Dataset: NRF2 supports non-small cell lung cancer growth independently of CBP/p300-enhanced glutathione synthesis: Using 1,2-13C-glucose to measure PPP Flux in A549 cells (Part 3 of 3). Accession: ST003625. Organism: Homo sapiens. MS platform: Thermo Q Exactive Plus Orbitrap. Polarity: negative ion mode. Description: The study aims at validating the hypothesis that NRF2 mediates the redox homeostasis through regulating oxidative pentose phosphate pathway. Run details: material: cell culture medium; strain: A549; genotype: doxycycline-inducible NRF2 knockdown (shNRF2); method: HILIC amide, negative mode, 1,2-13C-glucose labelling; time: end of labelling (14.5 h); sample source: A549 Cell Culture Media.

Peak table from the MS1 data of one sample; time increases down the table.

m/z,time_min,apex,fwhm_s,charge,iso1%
75.007,3.49,2.6e5,40,-,-
159.938,3.49,2.1e5,49,-,-
216.991,3.49,1.1e5,3,-,-
199.987,3.49,8.3e4,23,-,-
347.044,3.50,1.6e5,8,-,-
217.030,3.50,1.3e5,2,-,-
173.117,3.50,7.1e4,10,-,-
125.899,3.50,2.4e5,3,-,-
127.896,3.50,1.4e5,9,-,-
171.957,3.50,7.0e4,8,-,-
375.996,3.50,6.9e4,12,-,-
115.030,3.51,1.1e6,2,-,-
271.095,3.51,1.1e5,6,-,-
112.998,3.51,8.0e4,14,-,-
169.877,3.52,4.0e5,101,-,-
87.007,3.52,2.7e5,8,-,-
63.991,3.52,1.8e5,38,-,-
184.009,3.52,1.8e5,35,-,-
122.023,3.52,7.5e4,6,-,-
181.070,3.53,3.0e5,5,-,-
327.057,3.53,1.6e5,9,-,-
224.073,3.53,3.8e5,7,-,-
141.010,3.53,2.0e5,8,-,-
103.039,3.54,1.2e5,15,-,-
248.990,3.54,1.0e5,2,-,-
219.044,3.54,8.8e4,6,-,-
141.029,3.54,7.1e4,9,-,-
116.071,3.54,8.2e5,6,1,8
246.063,3.54,2.0e5,7,-,-
125.899,3.54,2.5e5,3,-,-
239.077,3.54,1.0e5,4,-,-
183.066,3.54,1.0e5,4,-,-
89.940,3.54,9.3e4,21,-,-
110.024,3.54,9.1e4,20,-,-
95.979,3.54,7.1e4,18,-,-
203.022,3.55,2.3e5,39,-,-
123.901,3.55,6.6e5,12,-,-
141.070,3.55,2.0e5,6,-,-
202.025,3.55,1.8e5,22,-,-
140.963,3.55,1.1e5,1,-,-
152.046,3.55,7.4e4,6,-,-
222.968,3.55,7.1e4,10,-,-
113.023,3.56,2.0e5,7,-,-
255.196,3.56,8.6e4,10,-,-
72.016,3.56,7.2e4,6,-,-
133.041,3.57,2.4e5,6,-,-
227.068,3.57,1.9e5,6,-,-
114.027,3.57,1.4e5,3,-,-
371.119,3.57,1.3e5,2,-,-
151.051,3.57,1.3e5,4,-,-
100.003,3.57,1.3e5,49,-,-
255.063,3.57,7.4e4,5,-,-
145.041,3.57,9.0e5,6,1,6
242.052,3.57,7.5e5,6,1,9
179.055,3.57,6.5e5,5,1,8
215.032,3.57,6.2e5,6,1,15
114.055,3.57,5.5e5,4,-,-
121.040,3.57,3.1e5,3,-,-
140.962,3.57,2.2e5,1,-,-
72.992,3.57,1.8e5,12,-,-
86.032,3.57,1.7e5,5,-,-
132.037,3.57,1.4e5,5,-,-
150.048,3.57,1.4e5,4,-,-
102.027,3.57,1.4e5,3,-,-
189.050,3.57,1.4e5,2,-,-
97.019,3.57,1.4e5,4,-,-
395.049,3.57,9.2e4,6,-,-
300.996,3.57,7.3e4,6,-,-
101.023,3.57,7.8e5,7,-,-
73.019,3.57,6.8e5,6,-,-
71.013,3.57,6.7e5,6,-,-
103.030,3.57,3.7e5,6,-,-
280.988,3.57,2.7e5,7,-,-
143.034,3.57,1.4e5,7,-,-
105.018,3.57,1.3e5,18,-,-
161.045,3.57,1.3e5,6,-,-
127.030,3.57,1.2e5,4,-,-
221.070,3.57,1.1e5,3,-,-
62.984,3.57,1.1e5,10,-,-
185.045,3.57,8.0e4,5,-,-
149.044,3.57,7.1e4,7,-,-
218.006,3.58,1.0e6,69,-,-
224.068,3.58,2.2e5,6,-,-
117.048,3.58,1.4e5,6,-,-
61.025,3.58,9.5e4,7,-,-
240.100,3.58,9.2e4,3,-,-
186.099,3.58,7.5e5,6,1,11
246.121,3.58,2.8e5,5,-,-
125.899,3.58,2.3e5,2,-,-
248.089,3.58,1.6e5,3,-,-
185.093,3.58,1.5e5,3,-,-
87.035,3.58,1.1e5,4,-,-
116.042,3.58,1.1e5,3,-,-
249.095,3.59,1.2e6,7,1,9
222.076,3.59,1.1e6,7,1,7
220.995,3.59,3.7e5,66,-,-
124.065,3.59,2.8e5,6,-,-
234.976,3.59,1.1e5,16,-,-
92.042,3.59,1.1e5,4,-,-
223.073,3.59,9.7e4,5,-,-
346.552,3.59,7.7e4,6,-,-
366.993,3.59,7.0e4,22,-,-
93.048,3.59,1.0e5,6,-,-
167.082,3.60,1.0e5,5,-,-
141.070,3.60,2.2e5,3,-,-
61.032,3.60,7.4e4,3,-,-
286.912,3.60,1.5e5,15,-,-
95.980,3.60,1.1e5,2,-,-
201.534,3.61,4.7e5,5,-,-
300.010,3.61,1.0e5,5,-,-
197.048,3.61,7.0e4,6,-,-
125.899,3.61,2.4e5,2,-,-
99.924,3.61,1.3e5,4,-,-
149.944,3.61,1.1e5,23,-,-
284.990,3.62,1.8e5,22,-,-
157.544,3.62,1.1e5,2,-,-
209.004,3.62,8.9e4,14,-,-
202.036,3.62,1.5e5,4,-,-
292.891,3.62,1.0e5,11,-,-
144.029,3.63,7.2e4,4,-,-
347.545,3.63,7.5e4,7,-,-
153.000,3.63,7.2e4,3,-,-
171.065,3.64,6.1e5,4,1,10
179.539,3.64,1.4e5,5,-,-
404.078,3.64,2.9e5,6,1,24
173.081,3.64,2.8e5,5,-,-
141.022,3.64,2.7e5,47,-,-
174.992,3.64,1.9e5,65,-,-
456.995,3.64,1.1e5,12,-,-
216.900,3.64,9.8e4,19,-,-
342.062,3.65,5.9e5,5,1,17
125.899,3.65,2.6e5,5,-,-
432.084,3.65,1.5e5,7,-,-
173.003,3.65,1.4e5,18,-,-
116.971,3.65,1.0e5,5,-,-
248.956,3.65,9.5e4,13,-,-
193.014,3.65,8.9e4,10,-,-
122.023,3.65,7.7e4,4,-,-
141.070,3.66,2.3e5,3,-,-
170.045,3.66,9.6e4,4,-,-
126.055,3.66,9.3e4,15,-,-
217.104,3.66,8.0e4,4,-,-
346.260,3.66,7.3e4,3,-,-
111.019,3.66,1.5e5,35,-,-
234.921,3.66,8.9e4,8,-,-
224.877,3.66,8.5e4,13,-,-
125.899,3.67,2.1e5,5,-,-
292.946,3.67,2.1e5,16,-,-
148.969,3.67,1.3e5,9,-,-
116.923,3.67,7.8e4,15,-,-
121.943,3.67,7.2e4,13,-,-
219.007,3.67,2.0e5,39,-,-
267.233,3.67,7.6e4,27,-,-
434.052,3.68,8.5e4,7,-,-
122.023,3.68,8.3e4,3,-,-
217.013,3.68,8.2e4,5,-,-
115.039,3.68,6.1e5,15,-,-
141.010,3.68,2.6e5,11,-,-
446.100,3.68,7.9e4,7,-,-
61.019,3.69,1.8e5,4,-,-
169.086,3.69,7.5e4,8,-,-
154.946,3.69,7.0e5,28,-,-
146.907,3.69,2.2e5,5,-,-
248.846,3.69,2.0e5,5,-,-
217.011,3.69,1.9e5,11,-,-
167.877,3.70,4.9e5,109,-,-
248.986,3.70,2.6e5,8,-,-
140.962,3.70,2.5e5,12,-,-
284.056,3.70,1.6e5,5,-,-
119.946,3.70,1.5e5,15,-,-
82.029,3.70,1.9e5,102,-,-
310.902,3.70,1.3e5,13,-,-
117.927,3.71,1.1e6,5,-,-
121.028,3.71,8.2e5,29,-,-
283.029,3.71,1.2e5,22,-,-
116.971,3.71,1.0e5,3,-,-
415.577,3.71,9.3e4,7,-,-
359.015,3.71,8.5e4,4,-,-
102.055,3.71,7.9e4,5,-,-
217.108,3.71,7.6e4,3,-,-
355.065,3.72,1.9e5,4,-,-
363.057,3.72,1.6e5,6,2,65
249.103,3.72,1.5e5,3,-,-
418.057,3.72,1.4e5,4,-,-
248.990,3.72,1.0e5,4,-,-
141.023,3.72,9.5e4,12,-,-
297.244,3.72,8.4e4,18,-,-
311.296,3.72,1.1e5,6,-,-
116.923,3.72,7.4e4,4,-,-
448.079,3.73,1.1e5,5,-,-
174.048,3.73,7.6e4,3,-,-
189.050,3.74,2.3e5,5,-,-
248.986,3.74,2.1e5,3,-,-
216.991,3.74,9.6e4,4,-,-
173.045,3.75,8.6e5,5,-,-
118.926,3.75,3.2e5,60,-,-
141.010,3.75,2.3e5,9,-,-
141.071,3.75,2.3e5,2,-,-
185.046,3.75,1.7e5,4,-,-
201.076,3.75,8.9e4,6,-,-
